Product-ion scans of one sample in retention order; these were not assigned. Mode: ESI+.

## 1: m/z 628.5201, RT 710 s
122.091:394 126.171:361 146.116:500 147.122:577 149.134:361 183.114:350 186.128:355 359.210:466
396.336:361 485.346:505 486.352:777 487.829:322 584.370:322 611.484:627 625.384:816 625.423:488
626.334:339 626.379:577 626.445:816 626.484:505 626.550:744 628.521:999

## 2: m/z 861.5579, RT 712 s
163.117:185 219.176:180 415.177:999 416.180:376 431.335:175 471.238:899 472.243:211 527.301:773
528.305:473 563.226:192 581.237:190 619.289:210 637.298:330 675.353:169 693.361:778 694.368:240
731.416:225 732.419:247 749.427:412 750.426:290 751.429:211 861.552:188

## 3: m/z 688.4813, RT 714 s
187.076:229 189.091:112 205.087:336 223.098:187 233.081:307 234.088:118 251.093:999 252.094:111
269.102:364 270.101:151 325.163:219 326.161:154 459.273:154 519.292:136 571.407:122 579.313:202
631.420:297 632.429:113 685.365:105 685.427:168 686.465:223 688.473:559

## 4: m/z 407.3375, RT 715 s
93.072:69 95.085:157 109.101:129 121.099:110 123.117:235 133.101:94 135.116:100 137.133:60
147.115:86 149.133:205 163.148:93 175.149:104 177.166:57 179.177:57 191.182:113 205.196:81
219.207:79 275.273:51 355.340:56 357.352:109 405.317:325 407.334:999

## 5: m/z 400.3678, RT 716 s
107.087:162 109.101:184 124.124:140 125.132:225 128.052:140 137.138:106 138.135:109 157.101:157
171.117:106 175.054:121 175.149:160 177.166:116 181.162:135 187.106:138 371.198:140 381.313:116
383.335:150 397.351:496 397.416:152 398.352:893 398.444:160 400.362:999

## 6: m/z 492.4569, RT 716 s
109.101:138 149.130:111 179.178:96 227.178:85 293.145:106 393.315:87 394.324:88 395.338:168
396.331:113 397.346:182 435.348:84 451.303:234 452.304:168 453.314:191 454.329:80 455.346:146
489.319:130 489.350:84 489.420:143 490.357:93 490.439:238 492.454:999

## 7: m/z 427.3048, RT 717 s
95.088:207 123.118:296 145.105:310 160.124:339 161.046:378 162.046:232 163.059:246 163.149:207
165.094:278 175.059:342 191.182:257 203.085:314 217.107:250 313.192:228 333.310:232 391.351:243
409.346:375 424.303:271 424.364:375 425.285:375 425.371:728 427.301:999

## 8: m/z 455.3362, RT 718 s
107.086:130 109.099:150 110.104:101 119.085:114 123.116:118 137.061:135 164.060:100 175.017:185
175.062:129 203.116:103 215.174:117 217.100:100 243.120:107 245.137:132 417.318:265 435.362:140
440.311:95 452.423:301 453.322:583 453.367:379 453.437:268 455.333:999

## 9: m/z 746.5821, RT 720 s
100.078:71 109.104:86 146.115:152 175.133:68 238.258:155 252.265:261 256.264:82 270.278:218
300.292:190 308.144:71 314.304:121 534.519:79 552.531:706 553.538:185 554.535:123 570.542:999
571.552:356 572.541:162 728.562:195 743.496:71 744.541:93 746.574:573

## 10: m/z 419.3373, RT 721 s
107.083:42 121.100:40 135.118:38 149.024:46 149.131:95 157.103:39 161.132:42 163.058:44
163.147:56 171.114:60 175.150:66 189.072:60 189.160:44 217.106:63 217.195:46 231.208:56
233.226:45 369.351:61 416.422:45 417.317:345 417.366:83 419.333:999

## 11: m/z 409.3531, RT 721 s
107.083:41 109.102:77 121.099:47 123.115:48 133.101:50 137.133:50 141.054:34 147.121:38
151.074:80 163.150:36 165.163:36 175.111:37 197.131:50 203.179:35 287.268:36 357.349:72
359.365:46 406.319:41 406.375:38 407.206:34 407.334:737 409.349:999

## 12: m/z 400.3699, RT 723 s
110.102:69 123.115:66 135.118:91 153.169:102 161.136:69 164.190:91 171.102:83 175.057:86
181.199:106 187.147:104 189.132:149 210.234:99 233.067:104 234.228:70 379.332:69 383.332:91
383.364:77 384.379:117 397.001:133 397.347:502 398.352:999 400.365:968

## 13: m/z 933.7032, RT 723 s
163.151:73 187.075:85 197.095:53 197.137:57 199.076:57 209.097:65 213.094:124 223.110:60
225.092:55 241.122:999 242.127:203 253.121:114 409.352:56 431.330:55 449.343:225 450.342:107
451.351:54 463.361:53 467.352:487 468.351:138 518.481:57 930.617:63

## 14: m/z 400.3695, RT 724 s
109.101:118 111.117:179 119.089:147 135.118:78 147.079:73 163.114:79 165.161:89 175.056:118
177.161:134 183.086:85 189.164:87 203.147:87 215.107:105 327.055:82 381.351:86 385.306:100
385.347:80 397.352:366 398.144:82 398.207:79 398.351:517 400.366:999

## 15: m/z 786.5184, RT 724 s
272.156:167 318.169:85 328.151:113 330.203:60 346.164:232 364.178:127 385.345:59 386.352:72
397.363:99 399.364:66 407.333:105 420.333:99 421.344:67 554.339:108 561.455:57 614.362:63
675.419:60 726.498:137 727.492:95 783.682:63 784.705:82 786.511:999

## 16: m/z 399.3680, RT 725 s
95.086:33 97.102:33 109.100:53 114.097:53 121.102:23 123.115:29 131.824:23 150.140:26
160.123:24 163.078:29 165.162:24 175.117:36 189.129:46 287.278:25 370.361:23 379.395:27
380.395:31 382.365:22 396.334:125 396.425:29 397.350:513 399.366:999

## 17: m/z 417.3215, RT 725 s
135.116:118 149.023:148 151.071:110 151.145:147 159.117:150 161.132:110 163.054:175 175.058:226
177.075:113 179.183:138 189.073:119 189.164:168 191.089:115 203.087:162 215.182:127 317.321:120
369.348:152 414.372:227 414.421:139 415.305:203 415.359:308 417.317:999

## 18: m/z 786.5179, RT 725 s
255.139:49 256.173:59 272.170:52 292.159:65 300.162:145 301.159:58 318.167:124 319.171:59
328.156:56 346.165:289 347.167:79 364.180:100 403.235:69 420.285:47 614.361:90 666.470:59
674.387:56 726.488:188 727.498:86 783.547:46 784.183:53 786.512:999

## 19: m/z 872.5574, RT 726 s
326.172:78 344.188:89 372.174:150 373.196:88 390.190:194 397.346:73 407.331:155 421.354:159
431.333:199 433.350:103 443.335:89 455.342:197 466.459:97 491.351:82 491.440:75 593.281:82
619.443:91 794.083:80 812.540:96 813.542:115 869.576:76 872.551:999

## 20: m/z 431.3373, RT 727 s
105.064:50 107.085:55 137.131:62 149.024:47 151.059:39 151.143:55 159.115:44 161.042:39
163.057:50 173.136:44 189.073:50 189.167:56 190.075:50 203.086:86 230.116:43 285.258:42
381.353:53 428.380:46 428.431:66 429.315:282 429.370:71 431.333:999

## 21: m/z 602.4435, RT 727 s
146.120:66 147.116:51 207.066:71 208.065:51 218.842:45 221.128:40 225.075:134 226.078:52
323.339:50 378.197:47 433.253:42 490.311:233 491.313:62 493.271:70 523.327:40 598.524:43
599.342:46 599.406:98 599.496:71 600.428:248 600.538:79 602.438:999

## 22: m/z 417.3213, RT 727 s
95.084:84 109.101:110 136.119:101 137.130:95 145.098:100 159.117:133 161.043:130 175.054:94
189.073:167 189.167:114 191.180:82 199.147:91 227.178:83 229.194:96 245.226:81 315.221:80
367.336:85 369.351:98 414.376:125 415.304:187 415.371:143 417.318:999

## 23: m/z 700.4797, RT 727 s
139.108:100 146.118:128 219.141:89 246.147:90 256.130:180 261.101:88 265.105:92 274.139:103
284.289:102 292.147:114 302.139:150 311.294:102 320.148:295 349.217:88 416.200:176 508.507:95
509.512:108 528.335:121 529.336:87 588.350:185 640.453:154 700.474:999

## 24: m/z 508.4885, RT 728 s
95.083:126 109.101:117 171.120:117 207.197:115 231.146:120 407.335:358 409.349:448 410.356:128
412.370:145 465.317:120 466.320:145 467.334:135 469.345:174 483.330:128 491.389:126 493.412:111
505.347:145 505.388:193 505.445:211 506.371:192 506.472:842 508.486:999

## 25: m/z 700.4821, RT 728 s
146.118:43 256.141:46 257.136:58 274.146:82 292.151:34 301.217:51 302.140:61 303.138:41
320.152:120 321.155:33 418.260:40 526.517:51 527.516:50 528.050:42 528.329:120 529.331:54
588.349:76 640.453:173 641.453:44 697.482:86 697.603:40 700.473:999

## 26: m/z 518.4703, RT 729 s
108.084:165 109.100:158 122.097:201 135.120:167 151.149:156 216.193:152 239.108:174 247.239:161
287.270:187 417.321:254 418.323:165 419.334:725 420.337:154 421.350:341 450.342:147 477.321:165
479.330:152 499.331:172 515.425:297 516.354:214 516.447:722 518.470:999

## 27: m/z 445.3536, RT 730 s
107.087:57 121.099:104 137.136:73 139.075:79 147.118:83 161.128:68 169.083:62 177.073:54
189.077:52 217.194:63 229.100:52 229.191:52 245.132:63 257.227:53 395.369:65 426.380:97
442.318:75 442.374:59 442.439:102 443.334:658 443.443:91 445.348:999

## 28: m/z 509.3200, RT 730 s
257.153:54 274.258:62 407.333:75 408.332:84 409.346:242 409.392:80 410.352:115 411.368:66
427.136:49 465.312:52 466.317:50 467.335:108 468.328:77 469.342:87 472.349:50 475.396:64
489.336:50 490.410:54 506.471:214 507.340:134 507.464:207 509.315:999

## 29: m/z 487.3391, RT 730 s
109.063:112 263.083:829 264.085:116 265.085:92 300.260:113 319.144:464 375.207:999 376.211:236
377.215:104 388.364:92 431.267:250 432.270:98 443.328:194 444.341:251 445.312:153 445.349:214
484.382:86 484.487:170 485.283:90 485.366:521 485.458:169 485.490:223

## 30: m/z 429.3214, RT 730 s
121.105:172 145.102:138 149.040:292 161.130:230 163.055:140 175.058:188 177.069:159 189.164:133
201.071:119 203.088:225 215.087:149 231.118:214 271.248:122 273.264:161 375.206:211 381.346:158
411.397:147 426.373:205 427.303:147 427.353:144 427.386:223 429.320:999

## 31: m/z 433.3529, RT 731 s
107.085:44 109.100:44 121.099:62 131.087:44 133.102:84 137.130:45 149.133:47 150.134:40
161.040:53 163.059:111 179.178:39 191.180:49 203.086:59 205.103:38 260.150:42 301.291:56
376.204:50 430.446:47 431.332:605 431.390:55 431.447:72 433.349:999

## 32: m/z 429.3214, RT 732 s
149.044:110 149.131:97 157.100:162 163.146:151 175.056:173 177.072:99 181.097:130 189.074:102
201.168:96 204.096:126 205.114:82 215.090:94 227.094:85 229.098:156 238.134:98 381.353:94
426.278:116 426.376:156 427.300:219 427.351:141 427.434:146 429.318:999

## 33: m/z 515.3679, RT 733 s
122.096:115 159.110:118 181.049:596 199.062:505 255.123:583 291.113:875 292.120:204 311.184:276
347.179:488 348.182:149 403.240:999 404.243:260 405.238:128 407.240:180 417.315:119 419.335:303
459.303:519 512.428:127 512.516:157 513.385:161 513.418:506 513.521:271

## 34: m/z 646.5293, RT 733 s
122.094:270 137.131:151 146.115:234 147.122:183 264.237:249 286.163:154 310.237:158 328.245:183
346.260:190 371.184:144 373.162:149 403.231:188 501.196:158 516.398:161 535.323:212 628.505:185
643.594:231 644.344:229 644.458:188 644.565:244 644.610:597 646.524:999

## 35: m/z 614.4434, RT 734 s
249.126:56 263.150:80 291.112:72 347.177:144 390.190:68 402.316:71 403.240:401 459.302:209
460.303:92 502.311:151 503.311:131 515.368:195 516.372:120 571.403:75 600.469:90 611.337:61
611.408:77 611.484:96 612.408:59 612.442:92 612.549:231 614.439:999

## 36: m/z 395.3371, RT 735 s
95.082:98 109.103:67 121.065:95 121.100:102 125.127:109 146.178:75 149.134:109 151.148:117
154.186:96 163.149:158 183.117:87 292.301:78 345.358:137 347.376:85 377.446:69 379.342:80
379.394:98 392.389:95 393.209:72 393.246:72 393.319:210 395.334:999

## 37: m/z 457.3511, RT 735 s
135.025:109 149.128:143 161.045:90 175.151:129 183.115:105 185.133:91 232.119:90 269.221:111
291.108:100 339.302:99 403.236:92 411.372:105 413.383:139 417.311:163 419.322:87 437.380:112
438.341:95 454.321:191 455.335:751 455.395:129 455.439:193 457.348:999

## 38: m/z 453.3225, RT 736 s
95.085:211 109.098:151 147.116:137 171.083:137 173.130:204 177.069:127 185.093:137 189.077:121
203.110:118 217.196:141 267.123:121 313.254:176 339.294:134 391.378:141 395.338:134 435.365:183
436.493:134 450.400:174 451.302:130 451.360:262 451.411:306 453.321:999

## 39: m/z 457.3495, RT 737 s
107.088:70 137.130:50 139.115:50 159.115:50 163.150:75 171.122:74 189.071:87 191.086:62
203.089:64 210.142:67 233.091:116 345.213:85 378.231:50 437.331:57 437.368:57 441.307:69
441.364:66 441.414:61 454.327:83 455.333:550 455.428:70 457.348:999

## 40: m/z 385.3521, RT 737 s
109.066:38 123.117:92 125.134:59 145.106:43 151.145:48 161.105:40 169.005:53 191.168:62
296.333:38 365.320:57 365.376:37 367.326:48 369.349:52 382.310:36 382.420:36 383.278:47
383.332:357 385.349:999

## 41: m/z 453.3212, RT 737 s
76.007:188 107.089:194 135.119:170 147.120:174 149.133:260 187.045:266 201.156:281 214.169:180
279.131:185 409.350:305 411.294:176 411.361:341 433.347:206 437.387:227 438.368:209 450.373:326
450.476:209 451.234:191 451.302:320 451.355:413 451.394:398 453.319:999

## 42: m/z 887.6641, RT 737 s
185.137:90 356.078:92 399.357:137 409.352:164 411.361:124 429.313:96 431.304:92 433.354:97
434.347:119 445.343:174 453.312:134 456.338:112 457.340:191 459.376:99 465.319:102 467.326:185
592.251:88 609.291:129 775.521:191 884.546:88 885.673:117 887.658:999

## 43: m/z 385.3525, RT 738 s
101.049:71 126.137:61 135.116:51 147.114:54 161.093:43 163.148:59 170.106:50 171.112:84
189.126:59 255.214:45 338.332:42 383.278:52 383.335:295 383.780:56 385.349:999

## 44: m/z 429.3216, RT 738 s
109.099:245 148.037:198 161.038:209 161.128:384 163.059:322 163.144:279 165.091:209 175.057:567
185.139:254 189.072:364 191.176:245 203.088:378 215.181:200 217.103:686 257.223:293 259.149:274
273.165:265 367.231:217 426.372:440 427.301:435 427.375:277 429.319:999

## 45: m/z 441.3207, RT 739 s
107.089:135 119.086:205 144.099:142 147.115:169 161.043:144 163.058:279 172.131:142 176.070:999
203.089:171 204.095:149 205.199:169 217.106:187 217.194:207 231.124:203 236.780:142 243.123:185
369.269:149 393.350:175 424.355:140 438.373:542 439.345:342 441.315:776

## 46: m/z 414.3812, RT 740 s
95.051:85 95.085:72 97.099:72 105.070:89 109.103:160 117.074:95 123.115:134 135.093:87
137.145:70 149.134:137 151.079:73 151.149:69 161.041:116 187.109:91 189.070:69 217.096:85
257.230:70 379.341:73 399.355:128 411.364:898 412.367:999 414.377:516

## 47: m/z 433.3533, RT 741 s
107.084:67 109.102:89 119.089:58 121.101:59 137.132:75 145.099:65 149.041:65 149.133:133
151.150:74 163.059:77 163.148:82 177.076:60 189.075:87 191.178:69 217.106:58 231.121:54
231.207:76 381.354:55 385.378:73 430.439:55 431.334:506 433.348:999

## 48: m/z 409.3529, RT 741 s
95.083:32 109.103:67 121.100:31 123.115:61 137.135:26 149.133:27 151.148:29 163.145:31
177.164:27 179.176:25 190.130:37 191.177:34 217.159:28 219.206:38 221.226:26 261.256:40
275.275:49 357.350:54 359.363:23 407.334:204 407.400:42 409.349:999

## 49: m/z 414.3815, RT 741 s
95.085:143 106.137:95 111.114:108 130.074:143 135.115:191 137.132:85 159.120:148 161.041:146
175.062:82 187.147:122 191.184:108 203.176:80 215.182:127 218.151:107 225.224:94 371.339:103
395.353:108 397.346:90 405.129:99 411.361:999 412.312:102 412.367:784

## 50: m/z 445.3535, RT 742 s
95.083:52 123.120:55 135.116:64 149.042:48 159.112:45 161.036:74 161.133:56 163.147:74
169.085:47 176.070:226 177.073:115 189.072:130 189.166:47 191.087:48 203.090:46 217.196:52
219.213:45 442.321:65 442.370:203 443.333:670 443.443:57 445.350:999

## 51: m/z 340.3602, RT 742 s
145.097:60 197.106:37 198.186:51 309.241:56 338.265:52 338.343:65 340.358:999

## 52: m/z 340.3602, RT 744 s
97.101:107 102.095:119 107.080:70 145.099:71 256.261:79 338.230:59 338.345:140 340.358:999

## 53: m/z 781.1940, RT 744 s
281.051:89 282.051:83 286.011:76 299.060:154 300.066:86 301.064:93 356.072:75 371.097:117
372.102:81 374.096:79 399.364:88 429.097:82 431.077:107 445.118:91 447.118:99 777.514:88
777.576:79 778.556:84 779.444:77 779.511:136 779.592:85 781.188:999

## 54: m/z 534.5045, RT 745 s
119.090:88 122.095:266 227.177:88 283.283:106 291.208:93 356.333:84 433.355:484 434.359:111
435.365:533 436.364:101 437.378:132 481.264:93 515.441:123 517.410:90 519.393:101 531.367:102
531.403:130 531.454:129 532.379:135 532.419:297 532.484:975 534.504:999

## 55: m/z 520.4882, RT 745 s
95.087:147 122.095:119 123.112:109 147.118:93 161.133:104 193.193:91 275.274:106 331.289:112
419.333:216 421.349:460 422.358:115 423.363:161 425.376:133 479.328:174 481.354:109 501.383:103
503.367:93 517.366:167 517.451:139 518.368:243 518.470:668 520.487:999

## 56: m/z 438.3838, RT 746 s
95.099:86 100.073:102 107.085:99 121.100:91 129.078:79 137.123:79 173.126:111 176.070:80
177.161:111 191.180:189 229.152:83 243.188:99 260.253:90 281.145:83 386.378:96 386.405:90
421.381:96 422.348:94 435.365:835 436.313:120 436.367:999 438.382:334

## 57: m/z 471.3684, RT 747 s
133.069:77 161.040:71 161.132:90 177.075:69 189.067:83 233.158:71 247.244:74 311.179:116
376.199:71 423.388:89 429.316:84 431.335:351 433.340:170 434.352:91 451.385:77 452.337:97
453.368:71 468.345:83 468.455:236 469.349:999 469.445:254 471.366:489

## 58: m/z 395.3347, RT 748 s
109.100:211 111.116:129 121.102:126 122.065:208 125.126:139 145.102:278 149.131:218 157.102:171
158.110:275 162.145:156 173.094:183 192.197:166 253.165:169 268.181:191 269.186:131 341.059:144
349.350:149 379.403:221 392.404:243 393.208:397 393.317:999 395.331:550

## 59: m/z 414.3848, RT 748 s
109.100:114 123.115:215 125.138:92 131.084:71 135.117:108 147.083:96 151.152:59 161.130:61
162.104:86 175.117:71 179.183:164 342.265:84 395.341:71 395.376:129 398.347:126 399.212:87
399.399:68 411.363:922 412.366:701 414.383:999

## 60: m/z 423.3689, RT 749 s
95.085:49 107.085:63 109.100:137 111.117:55 121.100:73 123.116:93 135.117:246 143.085:55
147.115:59 149.132:95 151.149:51 163.147:70 175.143:67 177.164:66 189.166:59 205.196:65
206.198:45 247.243:81 420.338:55 421.207:64 421.349:651 423.365:999

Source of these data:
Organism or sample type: Cyanobacteria
Mass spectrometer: maXis
Study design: A crude extract library of field-collected marine cyanobacteria from Panama and the Red Sea, profiled by LC-MS/MS for natural product discovery. Each run is a different field collection, with no designed comparison between groups.
Preparation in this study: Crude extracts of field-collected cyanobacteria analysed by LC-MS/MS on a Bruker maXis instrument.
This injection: material: field-collected marine cyanobacteria crude extract; method: maXis LC-MS/MS
Data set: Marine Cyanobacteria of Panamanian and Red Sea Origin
